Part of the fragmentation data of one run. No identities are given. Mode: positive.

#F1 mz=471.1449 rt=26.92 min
> 20 %: 325.087, 425.171, 425.126 | ≤ 20 %: 118.919

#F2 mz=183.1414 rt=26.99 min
> 20 %: 97.969, 56.945, 77.040, 98.986, 105.034, 72.939, 100.933, 55.938, 141.962 | ≤ 20 %: 80.972, 115.057, 112.933, 168.073, 89.044

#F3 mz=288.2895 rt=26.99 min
> 20 %: 270.268, 88.080, 70.068 | ≤ 20 %: 102.096, 102.089

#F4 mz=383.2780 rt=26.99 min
> 20 %: 160.985, 109.109

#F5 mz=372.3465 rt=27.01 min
> 20 %: 267.999, 356.076, 73.050, 266.992, 251.970, 223.937, 282.058, 74.050 | ≤ 20 %: 250.970, 249.997, 267.005, 355.086, 356.056, 251.956

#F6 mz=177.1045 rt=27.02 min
> 20 %: 72.938, 94.901, 117.932, 55.935, 90.906, 128.949, 71.930, 84.959, 91.053, 56.945, 56.968 | ≤ 20 %: 82.981, 65.037, 55.941

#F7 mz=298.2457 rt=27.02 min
> 20 %: 249.989, 266.022, 282.054, 192.003 | ≤ 20 %: 280.239, 282.070, 208.037, 180.000, 206.016, 252.211, 174.859, 73.045, 205.018, 84.961

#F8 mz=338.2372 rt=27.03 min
> 20 %: 293.116, 293.102, 224.105, 156.893, 85.943 | ≤ 20 %: 130.894, 101.059, 91.055, 84.960

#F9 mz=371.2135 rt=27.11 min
> 20 %: 267.000, 355.069, 250.970, 73.048 | ≤ 20 %: 281.048, 248.993, 265.018, 129.056, 285.006, 222.936, 207.033, 178.962, 101.059, 268.975

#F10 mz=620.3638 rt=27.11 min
> 20 %: 415.234, 567.327, 397.221, 585.341, 227.137 | ≤ 20 %: 125.100, 171.098

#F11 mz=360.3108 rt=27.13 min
> 20 %: 167.061, 314.134, 140.049, 324.201, 322.184 | ≤ 20 %: 195.054, 296.123, 168.066, 140.919

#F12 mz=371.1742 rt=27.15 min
> 20 %: 266.999, 250.967, 355.071, 73.048, 248.985, 281.052 | ≤ 20 %: 265.019, 178.963, 252.940, 268.980, 129.056, 133.013, 207.030, 222.940

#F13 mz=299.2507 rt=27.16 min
> 20 %: 283.050, 250.986, 209.030, 267.005, 267.022 | ≤ 20 %: 193.010, 205.002, 178.984, 281.045, 191.000, 73.051, 249.987

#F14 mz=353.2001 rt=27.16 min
> 20 %: 223.101, 335.188 | ≤ 20 %: 241.106, 305.180, 56.965, 132.994

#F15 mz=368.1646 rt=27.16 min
> 20 %: 238.064, 268.073, 220.051, 129.970 | ≤ 20 %: 115.956, 166.982, 154.973, 138.018, 224.042, 72.946

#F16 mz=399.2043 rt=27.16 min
> 20 %: 353.198, 223.103 | ≤ 20 %: 241.114, 335.188, 371.205, 169.049, 153.021, 101.063, 221.091, 195.072, 129.045

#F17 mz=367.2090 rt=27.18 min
> 20 %: 208.164, 149.026, 203.846, 184.942, 93.039, 172.862 | ≤ 20 %: 91.057, 81.069, 72.938

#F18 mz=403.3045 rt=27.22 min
> 20 %: 385.087, 279.236, 313.098, 243.156, 295.094, 185.076, 295.081, 111.011, 341.091, 81.074, 297.252, 294.034 | ≤ 20 %: 95.089, 367.068

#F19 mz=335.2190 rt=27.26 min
> 20 %: 149.018, 298.798

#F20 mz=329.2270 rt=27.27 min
> 20 %: 98.984 | ≤ 20 %: 174.998, 80.973, 176.987, 62.969, 104.969

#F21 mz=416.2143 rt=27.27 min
> 20 %: 119.086, 120.091 | ≤ 20 %: 92.059, 183.104, 255.204

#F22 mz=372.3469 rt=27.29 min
> 20 %: 267.994, 251.965, 266.997, 73.047, 356.068, 250.968, 291.280, 249.988 | ≤ 20 %: 223.931, 266.017, 356.085, 134.019, 208.035, 355.105

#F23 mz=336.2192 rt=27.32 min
> 20 %: 336.216, 202.882 | ≤ 20 %: 150.022, 149.022, 207.837, 170.996, 144.890, 84.960

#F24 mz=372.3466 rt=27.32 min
> 20 %: 267.998, 356.068, 251.965, 249.991, 267.000, 73.048, 250.968 | ≤ 20 %: 282.050, 266.018, 248.991, 223.935, 281.049, 74.048, 205.017

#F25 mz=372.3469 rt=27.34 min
> 20 %: 267.997, 356.066, 251.964, 266.994, 73.049, 282.050 | ≤ 20 %: 266.016, 250.968, 286.014, 249.990, 74.048, 101.060, 129.056, 150.048

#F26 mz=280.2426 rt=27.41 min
> 20 %: 149.023, 150.026, 202.048 | ≤ 20 %: 201.045, 156.890, 121.030, 122.032, 65.042, 66.043, 93.034, 234.186, 171.034, 57.072, 172.036

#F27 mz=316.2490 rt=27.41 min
> 20 %: 227.200, 214.922 | ≤ 20 %: 84.961, 95.093, 55.059, 95.080

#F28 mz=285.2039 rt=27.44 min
> 20 %: 225.062, 55.937, 234.953, 197.046, 101.059, 95.087, 81.076, 135.119, 57.074, 197.875 | ≤ 20 %: 140.139, 74.942

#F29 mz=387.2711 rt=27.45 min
> 20 %: 295.223, 342.093, 277.212 | ≤ 20 %: 98.984, 156.887

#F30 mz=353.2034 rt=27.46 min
> 20 %: 353.199, 223.101, 283.157, 105.067 | ≤ 20 %: 265.060, 84.964

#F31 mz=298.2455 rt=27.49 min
> 20 %: 282.050, 249.983, 249.998, 203.998, 266.004 | ≤ 20 %: 266.026, 191.007, 190.998, 132.088, 55.056, 81.075, 73.050, 174.857

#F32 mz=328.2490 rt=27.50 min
> 20 %: 252.042, 98.982, 275.206, 229.090, 216.033

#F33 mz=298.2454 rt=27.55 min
> 20 %: 282.050, 266.017, 249.994, 249.982, 191.999 | ≤ 20 %: 191.001, 206.018, 73.046, 191.855, 208.029, 55.054, 79.056, 192.011, 74.050

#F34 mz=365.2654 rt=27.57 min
> 20 %: 365.260, 365.193 | ≤ 20 %: 365.166, 365.229, 365.134

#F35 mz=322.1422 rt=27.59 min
> 20 %: 185.891, 84.961, 200.905, 193.854, 174.878, 239.786, 229.843, 229.069, 207.034, 201.103, 91.053, 127.865, 201.060, 72.940

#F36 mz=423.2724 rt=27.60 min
> 20 %: 423.277 | ≤ 20 %: 261.028

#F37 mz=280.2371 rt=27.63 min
> 20 %: 149.024, 150.026, 202.050 | ≤ 20 %: 201.043, 65.040, 174.049, 77.042, 201.058, 129.075, 127.886, 121.027, 96.096, 55.023

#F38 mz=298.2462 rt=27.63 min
> 20 %: 266.025, 282.063, 282.050, 249.994, 249.976, 257.823 | ≤ 20 %: 208.025, 73.053, 192.005, 191.005, 67.060, 107.083, 206.024, 125.000

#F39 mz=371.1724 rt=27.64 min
> 20 %: 266.999, 250.967, 355.069, 73.048 | ≤ 20 %: 248.988, 281.053, 265.021, 222.940, 268.975, 129.054, 133.013, 285.009, 147.064, 178.964

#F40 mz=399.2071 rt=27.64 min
> 20 %: 353.197, 241.068, 335.191 | ≤ 20 %: 175.015, 211.067, 181.052, 223.106, 214.919, 129.056, 255.188, 223.067, 110.973, 101.058, 317.183

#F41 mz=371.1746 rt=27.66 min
> 20 %: 266.999, 250.968, 355.070, 73.048, 248.988 | ≤ 20 %: 281.051, 222.936, 265.020, 129.054, 178.963, 207.032, 205.017, 147.064, 285.014

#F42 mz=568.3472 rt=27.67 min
> 20 %: 551.305, 225.132, 105.075, 568.347 | ≤ 20 %: 551.333, 121.063, 119.084, 89.064, 269.149, 265.165, 131.085

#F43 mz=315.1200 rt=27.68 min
> 20 %: 279.225 | ≤ 20 %: 79.057, 281.049, 261.209, 152.059, 81.071

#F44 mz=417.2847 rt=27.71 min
> 20 %: 321.247, 261.222, 295.088, 119.086, 335.032, 399.246, 385.105, 151.057, 120.090, 279.234 | ≤ 20 %: 55.058, 90.978

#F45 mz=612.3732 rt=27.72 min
> 20 %: 357.069, 281.053, 356.075, 595.342, 355.062, 268.004, 401.987, 268.993, 221.081, 402.984, 283.046, 386.937, 267.001, 269.158

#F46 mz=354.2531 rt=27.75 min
> 20 %: 103.074, 59.052 | ≤ 20 %: 87.044, 119.065, 101.104, 55.058, 175.136, 57.075

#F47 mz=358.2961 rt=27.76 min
> 20 %: 341.099, 165.070 | ≤ 20 %: 341.082, 229.053, 91.056, 152.062, 77.039

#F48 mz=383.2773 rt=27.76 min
> 20 %: 383.273 | ≤ 20 %: 95.051, 342.232, 91.053, 55.056

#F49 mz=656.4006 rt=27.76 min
> 20 %: 656.397, 639.396, 639.368 | ≤ 20 %: 121.068, 133.086

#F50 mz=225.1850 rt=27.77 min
> 20 %: 209.030, 192.996, 164.970 | ≤ 20 %: 162.954, 207.020, 178.981, 166.057, 135.009, 75.024, 191.004, 177.977, 166.973, 51.025, 77.026

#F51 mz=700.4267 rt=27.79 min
> 20 %: 700.430, 683.402 | ≤ 20 %: 89.062, 207.042, 683.427, 121.069, 283.050, 133.081, 269.137

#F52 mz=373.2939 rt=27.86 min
> 20 %: 268.999, 252.971, 283.039, 268.000, 73.047, 250.983, 267.000, 283.055, 357.061 | ≤ 20 %: 206.994, 267.021, 270.982, 251.967, 248.983

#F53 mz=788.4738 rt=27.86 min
> 20 %: 771.466, 788.468, 771.421, 147.077 | ≤ 20 %: 121.069

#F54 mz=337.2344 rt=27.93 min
> 20 %: 337.231, 235.183, 132.082 | ≤ 20 %: 150.094, 122.098, 150.083, 136.119, 80.052, 69.073

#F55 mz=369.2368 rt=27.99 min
> 20 %: 144.099, 238.993, 311.165 | ≤ 20 %: 149.023, 301.135, 70.069, 101.064, 151.019, 238.980, 238.928, 182.115, 155.017, 151.008, 147.115

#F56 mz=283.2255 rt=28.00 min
> 20 %: 172.860, 213.889, 207.032, 267.006, 200.860, 190.875, 250.983, 72.939, 79.052, 143.085, 135.120 | ≤ 20 %: 95.083, 69.072, 72.944

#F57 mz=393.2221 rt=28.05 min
> 20 %: 149.021, 150.027, 151.030, 376.270, 347.175, 302.811 | ≤ 20 %: 309.161, 71.092, 222.910, 219.167, 84.960

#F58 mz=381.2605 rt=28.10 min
> 20 %: 93.073, 102.130, 81.073

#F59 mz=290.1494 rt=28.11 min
> 20 %: 242.245, 88.076, 58.071 | ≤ 20 %: 228.222, 133.091, 57.074, 145.857, 127.887, 249.003, 55.938, 171.108, 160.992

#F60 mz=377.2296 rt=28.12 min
> 20 %: 377.224, 289.136 | ≤ 20 %: 117.072, 153.071, 110.968, 156.887, 84.961, 129.070, 256.909, 127.005, 101.059

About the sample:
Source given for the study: vinegar
Instrument: Agilent 5977B,  TripleTOF5600
Sample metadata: material: commercial vinegar
Study: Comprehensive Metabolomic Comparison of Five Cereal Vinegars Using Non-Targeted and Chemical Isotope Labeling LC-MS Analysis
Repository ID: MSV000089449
